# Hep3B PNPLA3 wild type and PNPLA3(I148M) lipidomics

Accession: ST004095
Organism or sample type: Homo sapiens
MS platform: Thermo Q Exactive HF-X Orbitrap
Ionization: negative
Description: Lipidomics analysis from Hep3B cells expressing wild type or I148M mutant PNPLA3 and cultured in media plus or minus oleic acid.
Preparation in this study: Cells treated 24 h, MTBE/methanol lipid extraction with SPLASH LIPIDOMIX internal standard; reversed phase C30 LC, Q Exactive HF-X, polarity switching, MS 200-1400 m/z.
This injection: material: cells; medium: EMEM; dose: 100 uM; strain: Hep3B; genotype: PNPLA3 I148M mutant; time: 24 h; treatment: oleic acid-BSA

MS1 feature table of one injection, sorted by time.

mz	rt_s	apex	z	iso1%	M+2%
380.082	49	5.3e4	-	-	-
306.919	51	1.0e5	-	-	-
238.931	51	8.5e4	-	-	-
217.976	51	7.7e4	-	-	-
374.907	51	7.0e4	-	-	-
578.869	51	6.6e4	-	-	-
510.881	51	6.6e4	-	-	-
442.894	51	5.2e4	-	-	-
646.856	51	5.0e4	-	-	-
202.928	52	3.2e5	-	-	-
384.935	52	3.1e5	1	10	-
452.923	52	2.2e5	1	13	-
588.898	52	2.0e5	1	11	-
520.910	52	1.9e5	1	8	-
242.943	52	1.8e5	-	-	-
369.044	52	1.6e5	1	20	-
312.095	52	1.4e5	-	-	-
264.934	52	1.2e5	-	-	-
226.966	52	9.9e4	-	-	-
332.922	52	8.5e4	-	-	-
231.992	52	8.3e4	-	-	-
400.909	52	7.7e4	-	-	-
310.931	52	6.9e4	-	-	-
243.062	52	6.0e4	-	-	-
604.872	52	5.7e4	-	-	-
249.964	52	5.7e4	-	-	-
468.896	52	5.6e4	-	-	-
267.074	52	5.4e4	-	-	-
672.860	52	5.2e4	-	-	-
536.884	52	5.2e4	-	-	-
294.953	52	4.6e4	-	-	-
289.068	52	4.3e4	-	-	-
249.022	52	4.2e4	-	-	-
656.885	53	1.0e5	1	16	-
724.873	53	9.2e4	-	-	-
298.943	53	7.2e4	-	-	-
271.051	53	6.7e4	-	-	-
792.860	53	6.5e4	-	-	-
303.077	54	1.8e5	1	12	-
248.902	54	1.5e5	1	10	11
259.097	55	4.4e4	-	-	-
351.124	56	1.1e5	1	24	-
335.129	56	6.0e4	1	31	-
238.072	56	4.6e4	-	-	-
257.082	56	4.0e4	-	-	-
239.092	56	4.0e4	-	-	-
411.160	57	3.8e5	1	31	5
447.134	57	1.9e5	1	29	-
517.202	57	1.9e5	1	43	-
333.113	57	1.4e5	1	22	-
222.878	57	1.2e5	-	-	-
623.244	57	1.2e5	1	40	-
220.877	57	8.9e4	-	-	-
219.878	57	7.1e4	-	-	-
922.481	57	6.4e4	1	59	29
439.155	57	6.3e4	1	29	-
216.879	57	6.3e4	-	-	-
219.049	57	5.3e4	-	-	-
211.076	57	5.0e4	-	-	-
218.878	57	4.7e4	-	-	-
304.109	57	4.2e4	-	-	-
729.287	57	4.1e4	1	67	-
214.439	57	4.0e4	-	-	-
242.176	58	1.8e5	1	15	-
419.111	58	1.1e5	1	27	-
211.097	58	1.0e5	-	-	-
525.153	58	7.1e4	1	39	-
543.073	58	6.5e4	1	31	-
224.880	58	4.4e4	-	-	-
221.878	58	4.2e4	-	-	-
285.077	60	1.2e5	1	16	-
295.155	61	1.0e5	1	16	-
433.140	64	2.4e5	1	28	6
213.055	64	4.7e4	-	-	-
423.164	66	8.7e4	1	22	-
401.179	66	4.3e4	-	-	-
293.176	68	3.9e5	1	21	2
271.016	68	7.7e4	-	-	-
239.067	68	4.9e4	-	-	-
297.153	69	1.5e5	1	17	8
236.105	69	8.3e4	1	17	-
221.154	70	5.7e4	1	17	-
220.147	70	4.3e4	-	-	-
239.129	71	3.3e5	1	13	-
242.082	72	2.9e5	1	17	-
356.075	73	6.3e4	-	-	-
387.286	74	1.8e5	1	21	-
308.075	75	7.3e4	1	18	-
599.344	76	4.4e4	1	39	-
266.151	80	1.5e5	1	7	-
293.140	80	1.0e5	1	20	-
267.144	80	5.5e4	-	-	-
434.144	80	4.4e4	-	-	-
353.200	81	2.5e5	1	17	-
388.156	81	1.3e5	-	-	-
502.149	81	5.8e4	-	-	-
397.226	84	1.1e5	1	22	-
441.253	85	6.2e4	1	25	-
280.155	86	5.5e4	-	-	-
315.254	89	7.5e4	-	-	-
233.154	90	5.7e4	1	18	-
619.289	94	6.6e4	1	34	-
498.263	94	6.1e4	1	24	-
481.257	96	8.3e4	1	24	-
378.286	97	4.6e4	1	23	-
353.200	98	3.4e5	1	16	4
221.154	98	6.4e4	-	-	-
415.318	98	5.3e4	1	28	-
397.226	103	2.0e5	1	21	-
507.273	103	4.1e4	1	28	-
512.299	105	1.2e5	1	25	-
441.253	105	1.2e5	1	22	-
391.286	105	9.3e4	1	25	-
485.279	106	5.8e4	1	26	-
612.331	106	4.6e4	1	40	-
524.278	109	2.5e5	1	30	5
250.145	111	9.5e4	1	18	-
588.331	112	9.1e4	1	37	-
297.243	114	4.4e4	-	-	-
450.263	115	8.6e4	1	24	-
564.331	115	8.1e4	-	-	-
478.294	115	5.9e4	1	25	-
552.273	117	8.2e4	1	34	-
476.278	118	6.7e4	1	29	-
526.294	121	4.3e4	1	26	-
597.305	123	5.7e4	1	37	-
528.273	123	8.1e4	1	25	-
483.273	124	1.3e5	1	30	7
526.315	125	1.4e5	1	26	-
339.200	129	2.2e5	1	20	-
337.206	129	1.9e5	1	18	-
264.161	129	1.6e5	1	20	-
378.154	131	4.5e4	1	29	-
597.305	132	5.5e4	1	32	-
577.276	134	4.5e4	1	34	-
502.294	134	4.4e4	-	-	-
552.331	135	5.4e4	1	40	-
590.347	139	4.4e4	1	44	-
381.232	142	1.3e5	1	21	-
699.381	147	1.1e5	1	54	-
473.283	148	2.2e5	1	37	8
212.910	149	1.1e5	-	-	-
425.258	149	9.3e4	1	21	-
275.076	151	8.1e4	-	-	-
255.233	151	6.8e4	-	-	-
314.112	152	6.5e4	-	-	-
437.246	152	5.5e4	-	-	-
540.369	152	4.2e4	-	-	-
210.969	153	6.2e4	-	-	-
469.284	153	5.0e4	-	-	-
676.306	154	8.1e4	-	-	-
210.884	154	5.2e4	-	-	-
1035.664	154	4.5e4	-	-	-
670.289	154	4.4e4	-	-	-
608.318	155	2.3e5	1	29	-
348.954	155	4.8e4	-	-	-
540.096	155	4.3e4	-	-	-
304.914	155	4.2e4	-	-	-
516.266	157	7.1e4	-	-	-
520.266	158	6.3e4	-	-	-
321.210	159	1.4e5	-	-	-
515.262	160	2.3e5	-	-	-
441.247	160	9.5e4	-	-	-
214.428	160	8.0e4	-	-	-
344.979	160	5.5e4	-	-	-
212.979	160	3.9e5	-	-	-
447.275	160	1.3e5	1	40	-
641.378	162	2.4e5	1	36	-
512.363	162	8.4e4	-	-	-
709.365	162	6.7e4	-	-	-
703.349	162	6.1e4	-	-	-
373.259	162	5.9e4	-	-	-
401.083	162	4.7e4	-	-	-
442.250	162	4.6e4	-	-	-
573.142	162	4.4e4	2	92	-
340.203	162	4.2e4	-	-	-
569.409	162	4.0e4	-	-	-
232.986	163	2.1e5	-	-	-
302.832	163	4.4e4	-	-	-
299.919	164	1.2e5	-	-	-
264.934	164	5.0e4	-	-	-
1101.781	164	4.6e4	-	-	-
297.059	165	4.2e4	-	-	-
484.331	166	3.9e5	-	-	-
222.878	166	4.7e4	-	-	-
553.325	167	1.2e5	-	-	-
634.334	167	9.4e4	-	-	-
288.293	167	5.8e4	-	-	-
546.281	168	9.8e4	-	-	-
281.249	168	5.2e4	-	-	-
368.961	168	4.1e4	-	-	-
271.016	169	1.9e5	-	-	-
384.935	170	1.2e5	-	-	-
491.262	171	2.2e5	1	33	-
423.275	171	1.1e5	1	30	-
413.246	172	5.9e4	1	33	41
301.217	178	1.2e5	1	25	-
467.263	180	5.9e4	1	25	-
517.278	181	4.1e4	1	32	-
524.336	182	1.6e5	1	32	-
599.320	187	3.3e5	1	26	7
436.283	187	1.6e5	1	24	-
526.352	188	1.2e5	1	31	6
494.325	192	4.5e4	1	35	-
438.299	192	4.5e4	1	28	-
271.228	194	1.4e5	1	18	-
537.320	195	5.3e4	1	32	-
462.299	195	5.2e4	1	29	-
466.294	196	1.6e5	1	28	6
552.368	199	4.4e4	1	34	-
580.362	200	4.3e4	1	32	-
327.127	208	7.6e4	-	-	-
327.233	209	2.5e5	1	22	-
297.244	210	6.5e4	1	22	-
353.143	219	1.2e5	1	30	-
813.598	219	4.1e4	1	47	-
398.140	220	6.3e4	-	-	-
271.016	221	1.5e5	-	-	-
253.217	227	2.6e5	1	17	-
384.935	227	2.4e5	-	-	-
369.138	227	5.0e4	-	-	-
300.975	227	5.0e4	-	-	-
694.431	228	8.8e4	1	56	-
443.262	229	7.2e4	1	27	-
375.275	230	1.0e5	1	33	-
368.962	230	6.0e4	-	-	-
232.986	236	3.0e5	1	10	-
720.446	236	1.3e5	-	-	-
214.429	236	6.2e4	-	-	-
221.154	236	5.3e4	-	-	-
242.994	236	5.1e4	-	-	-
344.979	237	5.4e4	-	-	-
212.979	238	4.0e5	-	-	-
698.320	238	6.1e4	-	-	-
721.450	238	4.8e4	-	-	-
250.965	238	4.3e4	-	-	-
636.350	239	2.4e5	1	38	-
704.337	239	7.6e4	1	46	-
568.111	239	4.8e4	-	-	-
239.092	239	4.5e4	-	-	-
772.325	240	7.5e4	-	-	-
210.884	240	5.9e4	-	-	-
207.088	240	5.8e4	-	-	-
1091.725	240	5.6e4	-	-	-
280.983	240	5.0e4	-	-	-
513.285	240	4.5e4	-	-	-
429.282	242	1.9e5	1	23	-
632.393	242	6.7e4	-	-	-
283.265	242	6.7e4	-	-	-
500.208	242	4.9e4	-	-	-
454.286	242	4.3e4	-	-	-
719.565	243	2.5e5	1	42	-
391.262	243	2.1e5	1	23	48
329.249	243	2.0e5	1	30	-
473.282	243	1.7e5	1	29	-
214.425	243	9.2e4	-	-	-
264.934	243	7.2e4	-	-	-
718.568	243	6.4e4	-	-	-
481.331	243	6.1e4	-	-	-
236.105	243	4.9e4	-	-	-
1003.674	243	4.9e4	-	-	-
407.169	243	4.6e4	-	-	-
739.571	243	4.4e4	-	-	-
211.097	243	4.3e4	-	-	-
279.233	244	2.3e5	1	20	-
293.176	244	2.2e5	1	23	-
548.297	244	1.9e5	1	27	-
455.282	244	1.4e5	1	27	-
428.286	244	6.1e4	-	-	-
455.319	244	5.5e4	-	-	-
610.267	244	4.2e4	-	-	-
271.228	244	4.1e4	-	-	-
616.284	245	6.0e4	-	-	-
534.356	245	5.6e4	-	-	-
239.129	245	4.1e4	-	-	-
633.397	245	4.1e4	-	-	-
300.097	248	1.5e5	-	-	-
299.919	248	6.3e4	-	-	-
348.954	248	4.7e4	-	-	-
210.969	249	4.4e4	-	-	-
828.406	260	4.9e4	1	48	-
582.378	272	4.5e4	-	-	-
552.367	283	6.7e4	1	34	-
464.315	288	2.8e5	1	28	-
222.878	290	4.4e4	-	-	-
299.259	296	7.4e4	1	16	-
554.383	296	5.1e4	1	36	-
582.378	297	8.7e4	1	38	9
466.331	297	4.5e4	1	27	-
494.325	301	4.5e4	1	28	-
635.417	311	1.0e5	1	39	-
355.158	316	2.1e5	-	-	-
400.156	316	7.8e4	-	-	-
255.233	318	3.5e5	1	18	-
371.153	318	2.1e5	1	21	-
507.128	319	5.2e4	-	-	-
758.589	320	7.6e4	1	74	-
239.092	320	7.0e4	-	-	-
301.238	320	4.6e4	-	-	-
791.614	320	4.3e4	-	-	-
368.961	321	1.1e5	-	-	-
212.881	321	4.6e4	-	-	-
839.619	322	3.3e5	-	-	-
473.283	322	2.2e5	-	-	-
481.332	322	2.2e5	-	-	-
221.154	322	9.2e4	-	-	-
618.851	322	8.3e4	-	-	-
841.623	322	7.6e4	-	-	-
313.238	322	7.6e4	-	-	-
411.206	322	7.1e4	-	-	-
857.597	322	6.3e4	-	-	-
427.174	322	5.6e4	-	-	-
242.176	322	4.7e4	-	-	-
604.872	322	4.1e4	-	-	-
644.852	323	5.7e4	-	-	-
686.839	323	5.4e4	-	-	-
556.881	323	5.3e4	-	-	-
746.651	323	4.9e4	-	-	-
243.160	323	4.9e4	-	-	-
249.033	323	4.6e4	-	-	-
634.892	323	4.3e4	-	-	-
271.016	324	2.8e5	-	-	-
407.169	324	6.6e4	-	-	-
302.831	324	5.5e4	-	-	-
536.884	324	5.4e4	-	-	-
811.582	325	1.8e5	1	63	-
840.622	325	1.8e5	-	-	-
482.336	325	9.7e4	-	-	-
482.877	325	8.3e4	-	-	-
203.060	325	6.3e4	-	-	-
210.884	325	5.9e4	-	-	-
204.970	325	5.5e4	-	-	-
283.192	325	5.4e4	-	-	-
231.985	325	5.1e4	-	-	-
333.095	325	4.8e4	-	-	-
214.424	326	1.5e5	-	-	-
795.636	326	1.4e5	-	-	-
530.867	326	8.9e4	-	-	-
488.893	326	5.5e4	-	-	-
350.239	326	5.2e4	-	-	-
344.979	326	5.2e4	-	-	-
527.338	326	5.1e4	-	-	-
264.934	327	2.0e5	-	-	-
533.144	327	1.7e5	-	-	-
862.594	327	9.5e4	-	-	-
296.893	327	5.9e4	-	-	-
602.875	327	4.6e4	-	-	-
274.977	327	4.3e4	-	-	-
319.116	327	4.2e4	-	-	-
316.948	328	3.8e5	-	-	-
743.595	328	2.8e5	1	54	-
517.148	328	1.4e5	-	-	-
716.616	328	1.2e5	-	-	-
588.898	328	8.9e4	-	-	-
534.887	328	6.4e4	-	-	-
624.868	328	6.3e4	-	-	-
356.924	328	6.1e4	-	-	-
666.843	328	6.1e4	-	-	-
298.957	328	5.3e4	-	-	-
215.129	328	4.8e4	-	-	-
455.129	328	4.7e4	-	-	-
514.893	329	2.6e5	-	-	-
294.950	329	2.5e5	-	-	-
299.919	329	1.4e5	-	-	-
508.876	329	1.4e5	-	-	-
760.585	329	1.2e5	-	-	-
457.128	329	1.1e5	-	-	-
300.975	329	1.1e5	-	-	-
474.286	329	9.6e4	-	-	-
395.174	329	8.8e4	-	-	-
462.880	329	8.6e4	-	-	-
453.130	329	8.5e4	-	-	-
781.530	329	7.6e4	-	-	-
424.912	329	6.8e4	-	-	-
396.891	329	6.3e4	-	-	-
229.144	329	6.0e4	-	-	-
436.949	329	5.8e4	-	-	-
297.162	329	4.9e4	-	-	-
329.233	329	4.8e4	-	-	-
1098.781	329	4.0e4	-	-	-
662.422	329	3.6e5	-	-	-
293.176	329	3.4e5	1	24	-
446.906	329	3.4e5	1	12	-
378.918	329	3.3e5	-	-	-
325.184	329	2.9e5	1	26	-
231.931	329	2.7e5	-	-	-
426.172	329	2.4e5	-	-	-
349.236	329	2.3e5	-	-	-
297.153	329	1.5e5	-	-	-
459.129	329	1.5e5	-	-	-
417.224	329	1.3e5	-	-	-
981.861	329	1.3e5	1	62	-
372.901	329	1.2e5	-	-	-
585.487	329	1.2e5	1	45	-
379.179	329	1.1e5	-	-	-
456.129	329	1.0e5	-	-	-
650.869	329	9.7e4	-	-	-
226.966	329	9.7e4	-	-	-
265.148	329	9.2e4	-	-	-
365.179	329	9.2e4	-	-	-
